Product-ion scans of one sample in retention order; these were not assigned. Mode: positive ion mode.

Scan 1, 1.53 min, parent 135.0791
msms = [
    (135.0791, 941),
    (95.0609, 32),
    (94.0531, 939),
    (93.0453, 999),
    (84.0325, 109),
    (83.0248, 36),
    (56.0380, 21)
]

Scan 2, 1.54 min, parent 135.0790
msms = [
    (128.9507, 554),
    (108.9589, 501),
    (59.0313, 360),
    (55.9353, 999)
]

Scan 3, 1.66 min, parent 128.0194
msms = [
    (128.0191, 71),
    (125.0113, 142),
    (124.9739, 596),
    (120.9810, 215),
    (120.0326, 283),
    (107.0013, 373),
    (106.9636, 320),
    (102.9707, 100),
    (102.0224, 284),
    (88.9532, 661),
    (84.9604, 243),
    (84.0815, 999),
    (70.0660, 162),
    (60.9586, 99)
]

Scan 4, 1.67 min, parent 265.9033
msms = [
    (260.9246, 228),
    (243.0012, 92),
    (232.9298, 68),
    (219.9846, 999),
    (218.9838, 147),
    (216.9348, 181),
    (201.9733, 41),
    (198.9246, 46),
    (191.9895, 160),
    (190.9887, 64),
    (163.9949, 41),
    (151.0088, 69),
    (123.0141, 49),
    (105.0037, 100)
]

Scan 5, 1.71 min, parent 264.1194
msms = [
    (258.9276, 999),
    (240.9172, 206),
    (230.9326, 401),
    (214.9378, 921),
    (212.9230, 70),
    (196.9270, 176),
    (151.0087, 360),
    (132.9983, 172),
    (123.0141, 226),
    (105.0037, 470),
    (86.9934, 66),
    (84.0814, 102),
    (68.9835, 22)
]

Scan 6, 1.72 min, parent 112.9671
msms = [
    (112.9672, 71),
    (108.0041, 185),
    (107.9618, 192),
    (107.0013, 467),
    (103.0255, 155),
    (102.0224, 87),
    (96.0642, 731),
    (96.0580, 99),
    (95.0606, 51),
    (89.9514, 377),
    (71.9411, 999),
    (71.0500, 52),
    (67.0551, 82),
    (56.9658, 166)
]

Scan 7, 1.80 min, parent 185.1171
msms = [
    (185.1151, 49),
    (175.0752, 65),
    (164.9913, 999),
    (161.1133, 74),
    (157.0654, 104),
    (155.0069, 668),
    (136.9965, 407),
    (120.9810, 138),
    (117.9804, 86),
    (102.9710, 112),
    (84.9603, 322),
    (84.0814, 128),
    (70.0659, 88),
    (56.9657, 142)
]

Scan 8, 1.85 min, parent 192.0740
msms = [
    (140.9019, 69),
    (129.0743, 999),
    (128.0707, 304),
    (85.0841, 72),
    (83.0691, 89)
]

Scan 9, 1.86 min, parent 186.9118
msms = [
    (186.9119, 999),
    (181.9501, 63),
    (169.0973, 75),
    (144.0661, 76),
    (130.0860, 61),
    (129.9350, 55),
    (129.1026, 68),
    (97.0295, 58),
    (92.0111, 67),
    (84.0816, 125),
    (84.0451, 143),
    (75.9002, 73),
    (55.9356, 50)
]

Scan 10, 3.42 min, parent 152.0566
msms = [
    (152.0568, 999),
    (121.1110, 45),
    (107.9601, 61),
    (79.0412, 38),
    (75.9021, 47),
    (63.8993, 38)
]

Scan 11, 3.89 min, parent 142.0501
msms = [
    (142.0501, 168),
    (136.9533, 32),
    (131.9744, 999),
    (118.9631, 27),
    (113.9640, 938),
    (108.9586, 290),
    (100.0402, 26),
    (96.0815, 36),
    (90.9483, 486),
    (84.0153, 23),
    (72.9380, 406),
    (70.0658, 25),
    (56.9431, 98),
    (55.9353, 48)
]

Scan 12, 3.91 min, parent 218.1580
msms = [
    (218.1579, 103),
    (200.0184, 32),
    (152.9681, 39),
    (78.0797, 30),
    (73.0849, 598),
    (72.0816, 999),
    (70.0659, 57),
    (56.0586, 46),
    (55.0553, 79)
]

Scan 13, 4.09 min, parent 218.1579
msms = [
    (218.1586, 122),
    (119.0908, 77),
    (79.0517, 59),
    (75.9050, 71),
    (73.0850, 639),
    (72.0816, 999),
    (71.9553, 56),
    (70.0660, 144),
    (59.9358, 58),
    (55.0552, 56)
]

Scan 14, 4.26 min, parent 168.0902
msms = [
    (168.0916, 80),
    (133.0553, 40),
    (122.0878, 838),
    (121.0844, 262),
    (120.0810, 999),
    (105.0613, 25),
    (103.0546, 33)
]

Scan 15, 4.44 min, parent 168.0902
msms = [
    (168.0919, 92),
    (151.0652, 24),
    (133.0556, 43),
    (122.0878, 798),
    (121.0844, 271),
    (120.0810, 999),
    (105.0614, 30),
    (103.0547, 29)
]

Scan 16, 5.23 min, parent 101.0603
msms = [
    (101.0602, 384),
    (83.0498, 198),
    (59.0501, 326),
    (55.0552, 999),
    (53.0396, 24)
]

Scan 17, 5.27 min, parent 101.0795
msms = [
    (101.0793, 99),
    (83.0498, 204),
    (59.0501, 329),
    (55.0552, 999),
    (53.0396, 25)
]

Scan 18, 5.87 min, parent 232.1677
msms = [
    (186.1680, 55),
    (133.1055, 59),
    (132.1022, 45),
    (87.1004, 340),
    (86.0971, 469),
    (73.0849, 553),
    (72.0816, 999),
    (56.0585, 32),
    (55.0552, 66)
]

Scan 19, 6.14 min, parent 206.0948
msms = [
    (189.0739, 999),
    (188.0706, 34),
    (171.0634, 43),
    (160.0953, 73),
    (147.0635, 531),
    (146.0600, 142),
    (145.0842, 110),
    (133.0843, 44),
    (119.0688, 68),
    (118.0656, 31)
]

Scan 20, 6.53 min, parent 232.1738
msms = [
    (232.1732, 106),
    (211.9800, 42),
    (86.0976, 34),
    (75.9067, 37),
    (73.0849, 515),
    (73.0787, 70),
    (72.0816, 999),
    (55.0553, 64)
]

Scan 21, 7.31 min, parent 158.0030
msms = [
    (125.0028, 999),
    (106.9922, 178),
    (97.0081, 294),
    (75.9056, 31)
]

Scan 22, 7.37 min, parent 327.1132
msms = [
    (164.0931, 999),
    (133.8861, 49),
    (127.1118, 282),
    (92.0101, 48),
    (79.9941, 39),
    (69.9107, 38),
    (57.0709, 733)
]

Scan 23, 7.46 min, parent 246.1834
msms = [
    (200.1836, 28),
    (133.1057, 29),
    (132.1021, 34),
    (87.1003, 687),
    (86.0971, 999),
    (70.0741, 32),
    (69.0707, 63)
]

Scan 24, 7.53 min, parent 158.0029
msms = [
    (130.0656, 41),
    (125.0027, 999),
    (106.9922, 187),
    (97.0081, 320),
    (95.0499, 30),
    (83.9124, 34),
    (78.9979, 35),
    (60.0865, 24)
]

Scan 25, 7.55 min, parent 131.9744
msms = [
    (126.9250, 41),
    (122.0195, 156),
    (121.9662, 52),
    (108.9146, 61),
    (99.0037, 65),
    (94.9697, 34),
    (92.0119, 47),
    (90.9483, 70),
    (90.9038, 229),
    (88.9011, 36),
    (86.0971, 999),
    (69.0707, 35),
    (62.9301, 45),
    (50.0719, 30)
]

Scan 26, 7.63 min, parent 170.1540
msms = [
    (170.1539, 138),
    (146.2044, 62),
    (145.6063, 61),
    (72.1714, 52),
    (70.0660, 999),
    (59.3878, 53),
    (54.5498, 43),
    (53.4288, 46)
]

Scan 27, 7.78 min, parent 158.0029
msms = [
    (127.1528, 30),
    (125.0027, 999),
    (106.9924, 136),
    (97.0081, 355),
    (69.0705, 30)
]

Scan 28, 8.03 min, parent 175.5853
msms = [
    (170.8929, 308),
    (153.0841, 999),
    (145.8828, 328),
    (142.0073, 261),
    (138.0217, 460),
    (130.0650, 311),
    (105.0887, 267),
    (98.0969, 780),
    (92.0097, 383),
    (75.9593, 247)
]

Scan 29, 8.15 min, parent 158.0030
msms = [
    (125.0027, 999),
    (106.9924, 175),
    (97.0081, 320),
    (95.0858, 30),
    (74.8821, 28),
    (66.9929, 27),
    (50.9356, 27)
]

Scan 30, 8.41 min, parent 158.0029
msms = [
    (153.9943, 31),
    (125.0026, 999),
    (106.9924, 177),
    (97.0082, 341),
    (75.9063, 48)
]

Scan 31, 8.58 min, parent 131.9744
msms = [
    (126.9244, 68),
    (125.9607, 34),
    (122.0193, 107),
    (121.9665, 51),
    (115.0674, 38),
    (108.9587, 36),
    (99.0035, 44),
    (97.0100, 111),
    (90.9039, 229),
    (86.0972, 999),
    (69.0706, 42),
    (55.9353, 33)
]

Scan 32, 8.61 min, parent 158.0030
msms = [
    (125.0027, 999),
    (106.9924, 143),
    (97.0081, 326),
    (78.9976, 35)
]

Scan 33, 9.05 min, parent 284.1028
msms = [
    (284.1029, 547),
    (267.1001, 999),
    (264.1122, 34),
    (247.1210, 33),
    (223.1101, 179)
]

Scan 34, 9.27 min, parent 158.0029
msms = [
    (130.9102, 31),
    (125.0028, 999),
    (117.0546, 31),
    (106.9924, 159),
    (97.0083, 329),
    (75.9072, 31),
    (56.0670, 24),
    (54.8953, 24),
    (53.0490, 30)
]

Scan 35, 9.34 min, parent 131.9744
msms = [
    (126.9623, 60),
    (126.9244, 70),
    (125.9609, 56),
    (122.0196, 133),
    (121.9667, 79),
    (90.9479, 58),
    (90.9040, 250),
    (86.0971, 999),
    (62.9299, 58),
    (62.0581, 38),
    (54.9599, 36)
]

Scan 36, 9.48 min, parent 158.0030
msms = [
    (139.9381, 34),
    (125.0027, 999),
    (106.9923, 120),
    (97.0080, 266),
    (81.0493, 26),
    (51.0207, 25)
]

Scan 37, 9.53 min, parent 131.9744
msms = [
    (126.9247, 102),
    (122.0195, 89),
    (90.9484, 42),
    (90.9038, 308),
    (86.0971, 999),
    (75.9070, 38),
    (72.9381, 40),
    (62.9300, 50)
]

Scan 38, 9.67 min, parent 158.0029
msms = [
    (158.0025, 33),
    (125.0027, 999),
    (106.9924, 144),
    (97.0081, 325),
    (96.9309, 33),
    (92.0116, 46),
    (83.9073, 33),
    (62.0295, 36)
]

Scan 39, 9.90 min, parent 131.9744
msms = [
    (126.9249, 75),
    (125.9613, 51),
    (122.0198, 82),
    (121.9667, 55),
    (115.9644, 71),
    (113.9638, 44),
    (110.0856, 39),
    (106.0151, 67),
    (97.0101, 188),
    (90.9039, 294),
    (88.0052, 97),
    (86.0972, 999),
    (72.9381, 71),
    (62.9300, 95)
]

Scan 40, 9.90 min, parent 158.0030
msms = [
    (125.0029, 999),
    (123.0908, 23),
    (106.9925, 155),
    (97.0082, 316),
    (77.9831, 23),
    (75.9037, 23)
]

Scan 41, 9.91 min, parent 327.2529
msms = [
    (327.2526, 460),
    (127.1118, 389),
    (70.0661, 125),
    (67.0551, 101),
    (57.0709, 999)
]

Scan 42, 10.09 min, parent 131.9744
msms = [
    (127.8412, 34),
    (126.9249, 60),
    (122.0196, 98),
    (121.9665, 46),
    (113.9636, 61),
    (98.0077, 73),
    (97.0100, 130),
    (92.0099, 40),
    (90.9481, 35),
    (90.9038, 238),
    (88.0050, 67),
    (86.0971, 999),
    (69.0708, 37),
    (62.9299, 37)
]

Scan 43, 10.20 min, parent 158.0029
msms = [
    (125.0027, 999),
    (116.1566, 31),
    (106.9923, 170),
    (97.0081, 361),
    (84.8942, 29),
    (70.0741, 47),
    (55.9710, 26)
]

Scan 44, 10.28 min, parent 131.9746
msms = [
    (127.8633, 30),
    (126.9245, 73),
    (122.0196, 61),
    (121.9664, 54),
    (108.9143, 50),
    (90.9041, 227),
    (86.0971, 999),
    (62.9298, 41),
    (53.0644, 29)
]

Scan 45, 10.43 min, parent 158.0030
msms = [
    (154.1162, 26),
    (125.0027, 999),
    (106.9925, 162),
    (97.0081, 383)
]

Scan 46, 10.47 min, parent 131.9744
msms = [
    (126.9246, 44),
    (125.9617, 64),
    (122.0197, 87),
    (108.9142, 64),
    (107.0124, 43),
    (99.0036, 65),
    (98.0075, 45),
    (97.0102, 182),
    (92.0095, 56),
    (90.9039, 251),
    (89.0028, 42),
    (88.0049, 85),
    (86.0972, 999),
    (69.0706, 43)
]

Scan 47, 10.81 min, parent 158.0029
msms = [
    (158.0034, 45),
    (125.0027, 999),
    (115.9217, 31),
    (106.9922, 167),
    (97.0081, 378),
    (92.0127, 34),
    (92.0071, 33),
    (86.0969, 61),
    (84.0896, 42),
    (75.9045, 36),
    (67.9711, 28)
]

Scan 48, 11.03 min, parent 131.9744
msms = [
    (126.9614, 49),
    (126.9244, 99),
    (122.0193, 109),
    (121.9664, 93),
    (106.0150, 64),
    (100.0246, 48),
    (97.0100, 159),
    (92.0117, 44),
    (90.9038, 244),
    (88.0049, 60),
    (86.0971, 999),
    (75.9070, 53),
    (62.9298, 79),
    (55.0400, 40)
]

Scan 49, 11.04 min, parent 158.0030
msms = [
    (158.0023, 27),
    (130.0477, 26),
    (125.0027, 999),
    (106.9924, 158),
    (97.0081, 412),
    (75.9436, 32),
    (75.9060, 36),
    (52.9051, 24)
]

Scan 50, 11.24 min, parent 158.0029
msms = [
    (125.0028, 999),
    (106.9924, 133),
    (97.0081, 300),
    (92.0131, 34),
    (82.0613, 29)
]

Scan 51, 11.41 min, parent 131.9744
msms = [
    (131.9750, 42),
    (126.9242, 80),
    (122.0195, 146),
    (121.9660, 71),
    (99.0034, 43),
    (97.0101, 180),
    (92.0108, 44),
    (90.9483, 42),
    (90.9039, 331),
    (88.0048, 40),
    (86.0971, 999),
    (75.9435, 43),
    (69.0707, 52),
    (62.9300, 64)
]

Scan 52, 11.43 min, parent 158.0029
msms = [
    (125.0027, 999),
    (106.9923, 165),
    (97.0081, 371),
    (78.9980, 38),
    (73.9056, 21),
    (56.0831, 21),
    (50.0714, 23)
]

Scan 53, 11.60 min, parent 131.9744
msms = [
    (126.9247, 132),
    (122.0196, 130),
    (121.9667, 108),
    (119.8968, 45),
    (115.9645, 49),
    (108.9584, 53),
    (108.9140, 71),
    (98.0078, 56),
    (97.0101, 276),
    (90.9040, 343),
    (88.0051, 59),
    (86.0971, 999),
    (75.9057, 64),
    (62.9301, 60)
]

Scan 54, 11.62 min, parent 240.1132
msms = [
    (240.1127, 553),
    (223.1101, 999),
    (213.7552, 51),
    (103.9337, 47)
]

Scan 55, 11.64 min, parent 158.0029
msms = [
    (130.0649, 50),
    (125.0026, 999),
    (106.9923, 139),
    (97.0081, 407),
    (75.9052, 42),
    (65.9494, 33)
]

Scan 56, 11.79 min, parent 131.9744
msms = [
    (126.9245, 97),
    (122.0197, 72),
    (121.9665, 70),
    (108.9139, 114),
    (92.0119, 61),
    (90.9039, 359),
    (86.0971, 999),
    (75.9088, 55),
    (75.8890, 42),
    (62.9299, 62)
]

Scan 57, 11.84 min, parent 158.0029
msms = [
    (143.0132, 38),
    (138.1682, 29),
    (132.1104, 28),
    (125.0026, 999),
    (106.9923, 158),
    (97.0080, 310),
    (75.9063, 38),
    (69.8837, 23)
]

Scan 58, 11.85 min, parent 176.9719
msms = [
    (163.0822, 47),
    (149.0600, 177),
    (145.0285, 999),
    (135.0440, 49),
    (117.0337, 340),
    (89.0392, 76)
]

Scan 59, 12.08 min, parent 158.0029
msms = [
    (143.1131, 27),
    (125.0027, 999),
    (107.0814, 24),
    (106.9925, 191),
    (98.1161, 27),
    (97.0082, 376),
    (75.9047, 24),
    (75.0738, 23),
    (73.8878, 26)
]

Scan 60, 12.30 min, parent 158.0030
msms = [
    (125.0026, 999),
    (106.9921, 157),
    (97.0081, 330),
    (75.9049, 29),
    (56.9533, 28)
]

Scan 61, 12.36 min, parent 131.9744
msms = [
    (126.9245, 103),
    (122.0195, 98),
    (121.9667, 83),
    (97.0100, 60),
    (90.9038, 422),
    (86.0971, 999),
    (82.9414, 41),
    (62.9300, 49)
]

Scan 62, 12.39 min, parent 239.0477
msms = [
    (216.0311, 999),
    (198.0216, 275),
    (195.0955, 401),
    (193.0161, 279),
    (190.9627, 159),
    (181.1674, 143),
    (172.9526, 117),
    (167.0639, 277),
    (166.0684, 331),
    (162.1150, 248),
    (119.1474, 116),
    (113.9638, 146),
    (72.9383, 121)
]

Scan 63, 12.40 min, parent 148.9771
msms = [
    (121.0287, 999),
    (107.0492, 194),
    (65.0395, 242)
]

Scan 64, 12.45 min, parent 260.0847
msms = [
    (260.0853, 203),
    (216.0834, 183),
    (214.0928, 134),
    (213.0840, 959),
    (212.0765, 52),
    (179.1228, 999),
    (170.8328, 56),
    (129.0328, 97),
    (112.9876, 51),
    (103.0810, 56),
    (87.0751, 118),
    (86.0971, 92),
    (75.0886, 45),
    (67.9909, 45)
]

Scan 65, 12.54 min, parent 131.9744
msms = [
    (125.9609, 40),
    (122.0191, 50),
    (121.9662, 74),
    (106.0151, 81),
    (99.0036, 59),
    (98.0077, 134),
    (97.0101, 317),
    (90.9039, 314),
    (88.0048, 63),
    (86.0971, 999),
    (62.9300, 44)
]

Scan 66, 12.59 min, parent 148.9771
msms = [
    (144.1043, 122),
    (121.0362, 144),
    (121.0286, 999),
    (107.0494, 180),
    (91.0582, 134),
    (79.9757, 145),
    (65.0394, 211),
    (57.0764, 100),
    (55.9161, 101)
]

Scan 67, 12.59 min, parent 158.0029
msms = [
    (125.0027, 999),
    (117.1315, 30),
    (106.9925, 145),
    (97.0081, 328)
]

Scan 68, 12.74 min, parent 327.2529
msms = [
    (327.2518, 621),
    (192.8477, 57),
    (170.8354, 76),
    (127.1117, 321),
    (109.1016, 107),
    (57.0709, 999)
]

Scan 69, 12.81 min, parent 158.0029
msms = [
    (125.0027, 999),
    (115.1501, 32),
    (113.0604, 33),
    (106.9925, 159),
    (97.0081, 375),
    (92.0101, 45),
    (87.0923, 31),
    (78.9984, 26),
    (71.0864, 35)
]

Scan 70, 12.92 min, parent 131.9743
msms = [
    (126.9245, 101),
    (122.0198, 138),
    (121.9664, 90),
    (106.0153, 63),
    (100.0247, 56),
    (99.0036, 107),
    (98.0079, 113),
    (97.0102, 357),
    (90.9038, 445),
    (88.0050, 119),
    (86.0971, 999),
    (75.9061, 80),
    (69.0708, 59),
    (62.9301, 70)
]

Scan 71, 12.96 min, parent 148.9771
msms = [
    (121.0370, 154),
    (121.0287, 999),
    (97.8637, 178),
    (93.0340, 219),
    (65.0395, 339)
]

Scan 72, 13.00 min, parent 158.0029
msms = [
    (125.0027, 999),
    (106.9921, 152),
    (97.0081, 289),
    (92.0119, 30)
]

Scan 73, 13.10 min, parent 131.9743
msms = [
    (126.9249, 115),
    (122.0196, 250),
    (121.9667, 105),
    (115.9641, 74),
    (108.9140, 125),
    (106.9384, 53),
    (99.0039, 62),
    (97.0099, 262),
    (90.9038, 435),
    (88.0049, 186),
    (86.0971, 999),
    (71.9069, 63),
    (62.9299, 103)
]

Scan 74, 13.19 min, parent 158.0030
msms = [
    (125.0027, 999),
    (106.9923, 158),
    (97.0082, 331),
    (75.9269, 34),
    (75.9049, 30),
    (74.9641, 25),
    (67.8875, 25),
    (60.9209, 22)
]

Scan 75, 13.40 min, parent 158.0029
msms = [
    (125.0026, 999),
    (122.0820, 28),
    (106.9921, 172),
    (97.0081, 364)
]

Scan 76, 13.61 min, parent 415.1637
msms = [
    (415.1647, 390),
    (263.0805, 871),
    (245.0694, 999),
    (245.0454, 113),
    (227.0597, 235),
    (226.8863, 62),
    (111.9167, 61),
    (86.0969, 116),
    (77.0903, 63),
    (77.0195, 52)
]

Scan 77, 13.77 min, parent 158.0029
msms = [
    (125.8609, 45),
    (125.0026, 999),
    (106.9921, 191),
    (105.9059, 32),
    (97.0081, 379)
]

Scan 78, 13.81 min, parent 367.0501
msms = [
    (300.0435, 129),
    (259.9151, 55),
    (252.2011, 49),
    (250.1302, 55),
    (250.0155, 256),
    (238.0442, 708),
    (223.7976, 59),
    (208.0058, 85),
    (206.0264, 54),
    (166.9791, 116),
    (164.9997, 999),
    (131.9748, 49),
    (91.0550, 267),
    (75.9068, 50)
]

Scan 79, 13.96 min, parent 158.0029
msms = [
    (132.9145, 26),
    (125.0027, 999),
    (106.9924, 175),
    (102.0444, 27),
    (97.0081, 314),
    (90.0495, 27),
    (75.9064, 38)
]

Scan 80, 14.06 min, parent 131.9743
msms = [
    (126.9242, 100),
    (125.9614, 96),
    (122.0196, 163),
    (121.9664, 73),
    (113.9641, 79),
    (97.0097, 181),
    (90.9038, 581),
    (86.0971, 999),
    (75.9644, 91),
    (75.9071, 68),
    (62.9299, 123)
]

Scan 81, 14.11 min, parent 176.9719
msms = [
    (131.0687, 999),
    (130.0653, 143)
]

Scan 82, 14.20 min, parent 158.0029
msms = [
    (140.1151, 51),
    (129.0896, 30),
    (125.0026, 999),
    (122.1051, 96),
    (116.1148, 36),
    (115.1247, 29),
    (106.9928, 157),
    (98.1053, 42),
    (97.0082, 414),
    (96.0895, 46),
    (84.9142, 30),
    (81.9666, 32),
    (75.9085, 44),
    (70.0741, 29)
]

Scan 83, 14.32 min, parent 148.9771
msms = [
    (134.0555, 137),
    (131.0687, 368),
    (121.0845, 158),
    (121.0287, 999),
    (93.0708, 162),
    (55.0415, 110)
]

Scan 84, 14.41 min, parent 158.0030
msms = [
    (125.0027, 999),
    (106.9924, 176),
    (97.0082, 330),
    (75.8877, 25)
]

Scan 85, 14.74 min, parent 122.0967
msms = [
    (122.0967, 999),
    (116.9665, 104),
    (116.9536, 45),
    (112.8975, 41),
    (95.0497, 77),
    (94.0654, 55),
    (71.9413, 40),
    (67.0367, 32)
]

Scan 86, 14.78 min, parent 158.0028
msms = [
    (143.0133, 35),
    (125.0027, 999),
    (106.9922, 148),
    (97.0082, 338),
    (78.9981, 32),
    (60.9568, 28)
]

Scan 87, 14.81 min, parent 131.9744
msms = [
    (126.9247, 108),
    (125.9615, 78),
    (122.0196, 165),
    (121.9664, 190),
    (108.9141, 80),
    (99.0038, 130),
    (98.0069, 67),
    (97.0095, 94),
    (92.0099, 110),
    (90.9041, 467),
    (86.0971, 999),
    (75.9094, 81),
    (75.8917, 68),
    (62.9298, 160)
]

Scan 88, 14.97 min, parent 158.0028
msms = [
    (133.8636, 36),
    (125.0027, 999),
    (106.9925, 124),
    (99.1272, 28),
    (97.0081, 364),
    (62.9480, 25),
    (55.0744, 24)
]

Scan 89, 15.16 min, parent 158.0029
msms = [
    (125.0027, 999),
    (107.1017, 26),
    (106.9921, 158),
    (106.9859, 25),
    (97.0080, 331),
    (76.1084, 29),
    (64.8868, 20)
]

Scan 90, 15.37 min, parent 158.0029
msms = [
    (125.0027, 999),
    (106.9923, 151),
    (97.0081, 342),
    (75.9287, 27)
]

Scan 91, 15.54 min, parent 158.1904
msms = [
    (158.1903, 999),
    (153.9564, 60),
    (146.9615, 66),
    (125.0026, 968),
    (107.0000, 31),
    (106.9925, 112),
    (97.0080, 318),
    (71.0864, 38),
    (57.0709, 53),
    (55.9353, 77)
]

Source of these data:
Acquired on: Q Exactive
Method: iterative inclusion list acquisition
Material: sewage sludge
Title: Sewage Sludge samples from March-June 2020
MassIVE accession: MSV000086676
